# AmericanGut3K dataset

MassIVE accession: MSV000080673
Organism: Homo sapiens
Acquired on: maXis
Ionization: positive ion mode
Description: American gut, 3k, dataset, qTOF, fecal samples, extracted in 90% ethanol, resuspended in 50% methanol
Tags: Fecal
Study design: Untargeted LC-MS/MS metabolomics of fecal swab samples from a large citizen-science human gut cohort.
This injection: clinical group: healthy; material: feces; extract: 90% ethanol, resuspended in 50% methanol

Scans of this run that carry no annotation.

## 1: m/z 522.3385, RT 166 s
> 20 %: 89.0598, 133.0856, 177.1118, 503.3063, 504.3099, 520.3329. 5–20 %: 221.1380, 522.3384. ≤ 5 %: 505.3103.

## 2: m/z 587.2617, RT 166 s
> 20 %: 541.2528, 542.2549. 5–20 %: 145.0183, 189.0455, 207.0554, 208.0576, 233.0727, 242.7876, 251.0799, 277.0912, 347.1468, 497.2333, 543.2561, 587.2704.

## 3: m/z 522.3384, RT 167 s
> 20 %: 89.0598, 133.0856, 177.1116, 503.3061, 504.3102, 520.3331. 5–20 %: 221.1374. ≤ 5 %: 87.0441, 505.3118, 522.3372.

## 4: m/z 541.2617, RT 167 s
> 20 %: 539.2678, 541.2639. 5–20 %: 481.2646.

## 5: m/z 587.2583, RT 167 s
> 20 %: 251.0784, 277.0930, 541.2538, 542.2535. 5–20 %: 145.0150, 146.0385, 171.0374, 189.0443, 207.0529, 321.1271, 453.2031, 541.2045, 584.3105, 585.3093.

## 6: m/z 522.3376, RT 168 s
> 20 %: 89.0599, 133.0857, 503.3060, 504.3092, 520.3328. 5–20 %: 177.1119, 221.1385, 505.3105, 522.3364.

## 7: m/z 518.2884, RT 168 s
> 20 %: 89.0599, 133.0857, 503.3059. 5–20 %: 177.1118, 504.3093. ≤ 5 %: 221.1373.

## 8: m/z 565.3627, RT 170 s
> 20 %: 89.0598, 133.0855, 177.1118, 547.3321, 548.3355, 565.3616. 5–20 %: 221.1382, 549.3412.

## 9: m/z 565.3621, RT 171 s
> 20 %: 89.0597, 133.0854, 177.1115, 547.3322, 548.3349, 565.3619. 5–20 %: 221.1383, 549.3383.

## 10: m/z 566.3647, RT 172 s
> 20 %: 89.0597, 133.0855, 547.3322, 564.3585. 5–20 %: 177.1113, 548.3354, 566.3639. ≤ 5 %: 221.1376.

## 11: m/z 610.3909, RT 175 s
> 20 %: 89.0598, 133.0856, 591.3589, 608.3852. 5–20 %: 177.1120, 592.3636, 610.3902.

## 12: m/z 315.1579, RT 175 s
> 20 %: 315.1554. 5–20 %: 89.0593, 205.0904, 233.0692, 277.0982, 293.1482. ≤ 5 %: 133.0857, 163.0255, 166.0899, 183.0767, 189.0410, 207.0521, 240.1078, 251.0810.

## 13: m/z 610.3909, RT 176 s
> 20 %: 133.0857, 591.3587, 608.3852. 5–20 %: 89.0599, 177.1120, 592.3616, 610.3914.

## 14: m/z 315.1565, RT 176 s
> 20 %: 315.1561. 5–20 %: 89.0597, 133.0853, 163.0287, 189.0434, 207.0518, 233.0672, 251.0797, 277.0992, 293.1443, 296.1801. ≤ 5 %: 144.0776, 161.0636, 221.1331.

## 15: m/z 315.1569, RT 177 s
> 20 %: 315.1559. 5–20 %: 89.0586, 166.0920, 233.0683, 251.0807, 277.0949, 293.1470. ≤ 5 %: 133.0846, 145.0191, 174.0714, 196.0848, 207.0523, 210.1173, 218.0993.

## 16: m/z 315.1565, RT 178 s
> 20 %: 315.1561. 5–20 %: 89.0596, 133.0846, 174.0755, 177.1137, 233.0684, 240.1172, 251.0826, 293.1466, 296.1822. ≤ 5 %: 144.0718, 145.0178, 207.0565, 277.0926.

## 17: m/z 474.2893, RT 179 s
> 20 %: 87.0433, 88.0459, 89.0606, 124.0858, 133.0844, 457.2676, 474.2899. 5–20 %: 219.1256, 263.1536, 283.1140, 348.9431, 413.2461, 459.2776, 460.2542.

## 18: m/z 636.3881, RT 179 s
> 20 %: 89.0597, 133.0850, 177.1119, 221.1374, 636.3883. 5–20 %: 87.0450, 175.0955, 219.1254, 265.1640, 309.1893, 397.2478, 441.2691. ≤ 5 %: 353.2125, 591.3607.

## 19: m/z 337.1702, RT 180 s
> 20 %: 89.0594, 337.1700. 5–20 %: 133.0858, 144.0782, 166.0894, 177.1119, 188.1038, 210.1178, 251.0799, 315.1575, 318.1998, 329.1904. ≤ 5 %: 221.1401, 233.0678.

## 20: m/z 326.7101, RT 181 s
> 20 %: 89.0594, 133.0858, 164.0697, 177.1129, 182.0826, 221.1382, 267.0881, 309.0924, 310.1057, 325.1231. 5–20 %: 136.0750, 199.1222, 280.0959, 281.0972.

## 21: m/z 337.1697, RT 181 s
> 20 %: 89.0607, 337.1695. 5–20 %: 133.0866, 144.0748, 166.0910, 177.1140, 188.1050, 207.0518, 210.1157, 233.0689, 251.0812, 277.0960, 315.1591, 329.1891.

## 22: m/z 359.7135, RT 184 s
> 20 %: 89.0600, 133.0852, 144.0774, 166.0899, 177.1129, 188.1030, 210.1155, 351.2040. 5–20 %: 134.0900, 221.1383, 232.1313, 337.1688, 340.7128, 351.7033.

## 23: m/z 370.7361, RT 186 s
> 20 %: 89.0600, 133.0847, 177.1117. 5–20 %: 80.0552, 90.0619, 102.0677, 124.0804, 134.0876, 155.0978, 199.1261, 221.1364, 243.1454, 362.2250, 362.7237.

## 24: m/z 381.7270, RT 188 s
> 20 %: 89.0599, 133.0852, 144.0780, 166.0922, 177.1109, 188.1014, 221.1374, 362.7234, 373.2159. 5–20 %: 155.0987, 210.1171, 232.1316, 362.2251, 373.7156.

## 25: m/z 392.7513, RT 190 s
> 20 %: 89.0599, 133.0853, 177.1115, 199.1250, 221.1388, 384.2399. 5–20 %: 87.0451, 90.0652, 124.0822, 131.0743, 142.0912, 188.1015, 243.1514, 391.1970.

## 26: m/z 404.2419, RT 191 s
> 20 %: 89.0600, 133.0858, 144.0771, 166.0902, 177.1117, 188.1040, 210.1151, 395.2300, 395.7265. 5–20 %: 90.0635, 221.1392, 254.1454, 283.1717, 384.7351.

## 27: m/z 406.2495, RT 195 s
> 20 %: 89.0596, 133.0857, 155.0995, 177.1123. 5–20 %: 80.0554, 102.0668, 102.0972, 117.0974, 124.0806, 146.0941, 175.0965, 186.1167, 199.1237, 221.1426.

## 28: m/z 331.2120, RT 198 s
> 20 %: 331.2079. 5–20 %: 329.1923. ≤ 5 %: 89.0656, 91.0580, 148.0726, 159.0812, 203.7639, 209.1190, 213.9833, 269.1518, 280.9270, 295.1874, 311.2115, 317.1980.

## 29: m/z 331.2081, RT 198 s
> 20 %: 331.2098. 5–20 %: 255.1096, 329.1965. ≤ 5 %: 89.0644, 109.0651, 145.0178, 195.0888, 199.1253, 205.0156, 210.9332, 241.1105, 273.1396, 315.0977, 324.1850.

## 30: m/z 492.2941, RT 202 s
> 20 %: 89.0594, 133.0855, 166.0905, 177.1111, 210.1145, 480.8042, 483.2790, 483.7843. 5–20 %: 87.0425, 144.0793, 221.1370, 232.1264, 472.7914, 481.2880.

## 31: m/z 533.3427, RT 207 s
> 20 %: 89.0597, 133.0855, 177.1133, 221.1384, 243.1516, 254.1423, 516.3211, 524.8311, 525.3321, 527.3062, 527.8050, 533.3441. 5–20 %: 87.0452, 265.1680.

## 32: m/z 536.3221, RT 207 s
> 20 %: 89.0603, 133.0869, 177.1090, 524.8228, 525.3361, 527.3048, 536.3209. 5–20 %: 199.1260, 210.1152, 221.1370, 525.8292, 527.8074, 533.3406, 533.8420.

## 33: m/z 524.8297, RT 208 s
> 20 %: 89.0599, 102.0686, 133.0848, 177.1133, 178.1132, 221.1376, 243.1517, 295.6936. 5–20 %: 103.0356, 199.1267, 265.1642, 309.1929, 516.3293, 523.2708.

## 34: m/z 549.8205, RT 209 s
> 20 %: 89.0605, 133.0854, 177.1119, 199.1254, 221.1380, 232.1318. 5–20 %: 80.0559, 124.0831, 144.0831, 155.0964, 175.0954, 208.1322, 252.1700, 265.1645.

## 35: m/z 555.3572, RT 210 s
> 20 %: 89.0599, 133.0850, 134.0887, 177.1118, 188.1025, 210.1160, 265.1659, 538.3257, 546.8430, 547.3401, 549.3206, 549.8250, 555.3566. 5–20 %: 547.8589.

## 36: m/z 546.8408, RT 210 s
> 20 %: 89.0593, 133.0853, 146.0941, 177.1108, 545.2802. 5–20 %: 117.0890, 124.0808, 208.1405, 221.1337, 239.1501, 309.6917, 391.2096, 525.3561, 538.8328.

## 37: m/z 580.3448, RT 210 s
> 20 %: 87.0465, 89.0601, 133.0858, 177.1119, 568.8568, 569.3535, 571.3279, 571.8306, 577.3684. 5–20 %: 210.1127, 221.1394, 232.1274, 569.8596, 580.3504.

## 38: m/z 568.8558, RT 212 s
> 20 %: 89.0584, 133.0845, 177.1103, 221.1369, 568.8590. 5–20 %: 131.0733, 155.1003, 178.1125, 188.1022, 199.1167, 265.1739, 287.1806, 295.6965, 309.1905.

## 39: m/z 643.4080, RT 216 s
> 20 %: 89.0595, 133.0857, 177.1125, 634.8948, 635.3981, 637.3729, 643.4119. 5–20 %: 199.1192, 243.1541, 252.1650, 327.2116, 635.8918, 636.4233, 637.8790.

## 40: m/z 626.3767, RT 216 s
> 20 %: 133.0855, 623.0323, 624.0366. 5–20 %: 89.0581, 177.1131, 199.1268, 541.0123, 559.0197, 615.3627, 615.8582, 622.0172, 622.9085, 622.9537, 623.8729.

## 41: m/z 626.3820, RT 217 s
> 20 %: 623.0316, 624.0349. 5–20 %: 89.0607, 133.0888, 177.1095, 221.1454, 622.0220. ≤ 5 %: 87.0425, 247.9383, 623.8663.

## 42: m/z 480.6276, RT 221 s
> 20 %: 89.0606, 133.0842, 144.0793, 146.0941, 177.1142, 188.1045, 210.1140, 221.1402, 232.1277, 243.1545, 265.1586, 437.2422. 5–20 %: 241.1353, 254.0914.

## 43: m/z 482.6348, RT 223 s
> 20 %: 89.0595, 124.0824, 133.0854, 155.1015, 177.1105, 199.1275, 221.1382. 5–20 %: 102.0675, 166.0893, 168.1099, 188.1075, 199.0982, 210.1098, 419.2227.

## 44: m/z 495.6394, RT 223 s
> 20 %: 89.0574, 124.0824, 133.0878, 155.1007, 166.0890, 177.1136, 188.1075, 210.1140, 221.1343, 232.1255. 5–20 %: 115.0763, 131.0712, 265.1606, 489.9449.

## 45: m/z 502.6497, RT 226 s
> 20 %: 89.0593, 124.0830, 133.0857, 146.0947, 177.1128, 210.1186, 221.1326. 5–20 %: 188.1025, 203.1212, 206.1634, 247.1000, 415.2573, 443.1389, 487.2946.

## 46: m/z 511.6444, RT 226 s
> 20 %: 89.0594, 133.0851, 177.1091, 215.1280, 479.2932. 5–20 %: 102.0671, 155.1008, 166.0882, 178.1201, 199.1239, 210.1234, 216.1321, 221.1378, 497.2903.

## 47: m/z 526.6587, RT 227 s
> 20 %: 80.0565, 89.0607, 124.0821, 133.0841, 144.0749, 146.0941, 166.0937, 177.1126, 188.1029, 215.1243, 221.1408. 5–20 %: 155.0971, 199.1259, 210.1158.

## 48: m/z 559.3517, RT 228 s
> 20 %: 215.1268. 5–20 %: 89.0586, 133.0870, 197.1215, 216.1290, 241.1384, 259.1539, 347.1982, 523.3075, 524.3154, 541.3212, 542.3253, 559.3494. ≤ 5 %: 177.1146.

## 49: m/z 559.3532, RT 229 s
> 20 %: 89.0611, 215.1281, 259.1540, 523.3138, 541.3263. 5–20 %: 133.0869, 134.0886, 166.0898, 177.1114, 216.1303, 259.1261, 303.1779, 524.3132, 557.6390.

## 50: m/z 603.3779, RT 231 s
> 20 %: 215.1278. 5–20 %: 89.0609, 133.0861, 216.1304, 259.1517, 303.1768, 567.3345, 585.3453, 603.3763.

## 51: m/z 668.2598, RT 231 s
> 20 %: 336.1217, 668.2662. 5–20 %: 292.0967, 304.0954, 306.0721, 320.0886, 321.0974, 337.1259, 338.1335. ≤ 5 %: 278.0782, 322.1137.

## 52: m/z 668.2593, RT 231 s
> 20 %: 336.1223, 337.1266, 668.2608. 5–20 %: 292.0939, 306.0726, 320.0958, 321.0981. ≤ 5 %: 322.0971.

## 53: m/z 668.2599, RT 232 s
> 20 %: 321.0995, 336.1215, 337.1265, 668.2600. 5–20 %: 292.0972, 306.0786, 320.0916, 338.1311. ≤ 5 %: 293.1020.

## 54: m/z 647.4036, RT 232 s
> 20 %: 215.1280. 5–20 %: 89.0600, 133.0875, 259.1516, 303.1807, 347.2176, 611.3639, 629.3765, 647.4079. ≤ 5 %: 115.0759, 134.0923, 435.2590.

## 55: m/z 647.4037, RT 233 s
> 20 %: 215.1273, 259.1554, 629.3764, 647.4056. 5–20 %: 89.0612, 133.0851, 177.1115, 216.1299, 303.1753, 347.2067, 391.2288, 611.3640, 631.3923. ≤ 5 %: 630.3838.

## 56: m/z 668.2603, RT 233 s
> 20 %: 336.1227, 337.1264, 668.2601. 5–20 %: 292.0968, 306.0800, 320.0910, 321.0962, 336.0835. ≤ 5 %: 89.0612, 278.0865, 322.1037.

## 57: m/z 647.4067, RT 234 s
> 20 %: 215.1278, 647.4099. 5–20 %: 89.0596, 133.0842, 197.1197, 216.1289, 259.1528, 303.1775, 347.2044, 611.3660, 629.3704. ≤ 5 %: 177.1127, 612.3622.

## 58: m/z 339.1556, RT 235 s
> 20 %: 279.0921, 293.0956, 305.0988, 321.0989, 322.1027, 337.1246, 339.1556. 5–20 %: 80.9479, 107.0722, 159.0724, 171.1342, 275.1549, 300.0887, 307.0837.

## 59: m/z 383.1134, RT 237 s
> 20 %: 383.1125. 5–20 %: 131.0475, 228.0403, 323.0932, 337.0660, 350.0576, 368.0883. ≤ 5 %: 149.0641, 231.0813, 270.9442, 291.0728, 294.0785, 295.0914, 311.1336.

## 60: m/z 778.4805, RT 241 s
> 20 %: 89.0609, 133.0892, 175.0960, 197.1197, 215.1250, 303.1830, 347.2084, 778.4852. 5–20 %: 189.1003, 217.1105, 270.9446, 338.1953, 473.1785, 743.4373.

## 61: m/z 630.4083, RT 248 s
> 20 %: 89.0585, 133.0875, 199.1323, 200.1368, 595.3651, 630.4122. 5–20 %: 115.0725, 221.1336, 232.8317, 280.1748, 353.2203, 361.1069, 361.7457, 418.7573.

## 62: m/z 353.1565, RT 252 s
> 20 %: 353.1593. 5–20 %: 97.0569, 131.0898, 151.1101, 151.1445, 171.0091, 179.1008, 192.1019, 233.0735, 245.1506, 293.1352, 294.2823, 333.1299, 351.1578.

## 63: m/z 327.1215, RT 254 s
> 20 %: 175.0755, 177.0540, 203.0700, 327.1176. 5–20 %: 130.9988, 131.0891, 137.0596, 145.0273, 162.0300, 179.0701, 244.1747, 254.0630, 265.0837, 319.1879.

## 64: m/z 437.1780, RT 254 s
> 20 %: 235.1288, 377.1585, 437.1829. 5–20 %: 99.0450, 115.9613, 117.0703, 121.0682, 185.0483, 209.0937, 240.0766, 261.1107, 299.1712, 317.1414, 339.2300.

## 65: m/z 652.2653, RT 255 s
> 20 %: 321.0966, 336.1249. 5–20 %: 292.0945, 306.0774, 320.0928, 337.1233, 650.2544. ≤ 5 %: 133.0854, 221.1385, 304.0941.

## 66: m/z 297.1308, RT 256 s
> 20 %: 297.1329. 5–20 %: 95.0889, 122.1068, 150.0083, 151.0792, 151.1135, 162.0700, 209.1178, 219.1215, 236.1265, 237.1122, 237.1486, 295.1034, 295.1421.

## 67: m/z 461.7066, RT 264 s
> 20 %: 320.0922, 336.1237. 5–20 %: 87.0394, 147.0899, 149.0083, 203.1110, 214.0419, 288.1311, 306.0793, 316.1413, 322.0880, 337.1240, 342.1667, 461.7039.

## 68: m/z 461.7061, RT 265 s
> 20 %: 292.0975, 306.0753, 321.0977, 336.1213. 5–20 %: 297.1279, 320.0908, 331.1701, 337.1225, 337.1564, 338.1281, 344.1744, 403.1331, 445.2018, 448.1039.

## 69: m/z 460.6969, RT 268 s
> 20 %: 320.0879, 321.1013, 336.1237. 5–20 %: 147.0663, 196.1134, 209.1127, 292.0989, 332.1670, 360.2110, 374.3004, 401.9016, 418.2169, 419.2205, 434.9844.

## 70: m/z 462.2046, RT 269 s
> 20 %: 321.0946, 336.1254. 5–20 %: 137.0610, 278.0788, 294.1179, 308.0778, 320.0909, 337.1196, 344.1726, 346.2090, 390.7002, 419.1849, 460.7012, 462.2024.

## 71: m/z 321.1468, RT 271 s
> 20 %: 321.1468. 5–20 %: 121.0992, 141.0521, 144.0601, 191.0761, 221.2092, 231.0835, 246.9845, 255.0944, 258.0863, 263.1327, 289.1577, 307.0205, 319.1888.

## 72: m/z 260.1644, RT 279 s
> 20 %: 172.0737, 260.1673. 5–20 %: 131.0016, 149.0154, 149.1340, 162.0565, 186.0930, 186.9973, 193.7715, 199.1003, 215.8529, 223.0426, 231.0121, 234.0539.

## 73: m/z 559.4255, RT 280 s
> 20 %: 107.0825, 117.0880, 127.0739, 156.0977, 175.1420, 233.1687, 352.8044, 388.1827, 483.3695, 519.2843, 541.3879, 542.3931, 543.4032, 559.4284.

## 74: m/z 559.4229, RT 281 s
> 20 %: 117.0925, 175.1348, 199.8712, 291.2133, 301.0073, 541.3923, 559.4230. 5–20 %: 143.1081, 176.1334, 253.1486, 331.1906, 393.1589, 527.6536, 542.4011.

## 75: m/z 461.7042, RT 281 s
> 20 %: 320.0861, 321.1058, 336.1237, 337.1313. 5–20 %: 161.1310, 163.0395, 205.0951, 295.1279, 297.1241, 305.2414, 306.0768, 330.1570, 404.1999, 461.7074.

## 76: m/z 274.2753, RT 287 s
> 20 %: 88.0731, 125.9600, 135.1161, 171.1395, 172.1412, 223.0544, 229.0995, 233.0690, 255.2088.

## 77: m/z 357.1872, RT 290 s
> 20 %: 357.1893. 5–20 %: 107.0858, 110.0716, 119.0881, 138.9646, 143.0003, 179.1738, 187.0546, 213.0702, 215.1739, 279.1589, 332.6588, 355.1492, 355.2555.

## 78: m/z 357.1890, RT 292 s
> 20 %: 357.1870. 5–20 %: 159.1180, 299.1841, 355.2685. ≤ 5 %: 81.0306, 199.1270, 202.0758, 215.1697, 231.0796, 246.1989, 247.9258, 294.1119, 308.6770, 355.3478.

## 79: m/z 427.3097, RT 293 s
> 20 %: 171.1381. 5–20 %: 172.1417, 409.2798. ≤ 5 %: 410.2824.

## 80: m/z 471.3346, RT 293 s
> 20 %: 171.1377. 5–20 %: 172.1413, 453.3051. ≤ 5 %: 454.3095, 471.3342.

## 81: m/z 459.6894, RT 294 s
> 20 %: 292.0963, 297.1238, 321.0994, 336.1242, 337.1215. 5–20 %: 147.1148, 205.1540, 253.1952, 269.1282, 299.1455, 300.1442, 320.0872, 385.2235, 391.1447.

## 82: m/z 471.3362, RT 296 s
> 20 %: 171.1379. 5–20 %: 172.1414, 453.3053, 454.3098.

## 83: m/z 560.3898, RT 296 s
> 20 %: 171.1378, 558.3848. 5–20 %: 89.0599, 133.0853, 172.1414, 541.3577. ≤ 5 %: 542.3614.

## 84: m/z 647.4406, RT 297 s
> 20 %: 171.1376, 647.4424. 5–20 %: 89.0599, 172.1413, 629.4109. ≤ 5 %: 133.0856, 630.4183.

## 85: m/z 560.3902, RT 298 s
> 20 %: 171.1380, 558.3852. 5–20 %: 133.0848, 172.1411, 541.3583. ≤ 5 %: 89.0597, 542.3611.

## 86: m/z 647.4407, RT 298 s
> 20 %: 171.1378, 647.4410. 5–20 %: 89.0598, 133.0858, 172.1413, 629.4105, 630.4110.

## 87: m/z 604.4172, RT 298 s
> 20 %: 171.1378, 602.4113. 5–20 %: 89.0599, 133.0854, 172.1411, 585.3852, 586.3875.

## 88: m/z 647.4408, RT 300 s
> 20 %: 171.1376. 5–20 %: 133.0860, 172.1415, 629.4115, 647.4413. ≤ 5 %: 89.0601.

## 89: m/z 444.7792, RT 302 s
> 20 %: 171.1372, 172.1399. 5–20 %: 79.0513, 87.0469, 89.0580, 127.1146, 133.0850, 166.0767, 188.1135, 265.1666, 373.7128, 409.2760, 427.2811, 429.1158.

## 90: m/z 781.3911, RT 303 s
> 20 %: 171.1377, 413.2659, 778.5200, 779.5216. 5–20 %: 89.0615, 133.0846, 172.1395, 355.2645, 391.1149, 391.2834, 414.2714, 761.4929.

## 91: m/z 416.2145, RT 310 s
> 20 %: 119.0850. 5–20 %: 120.0880, 135.0822.
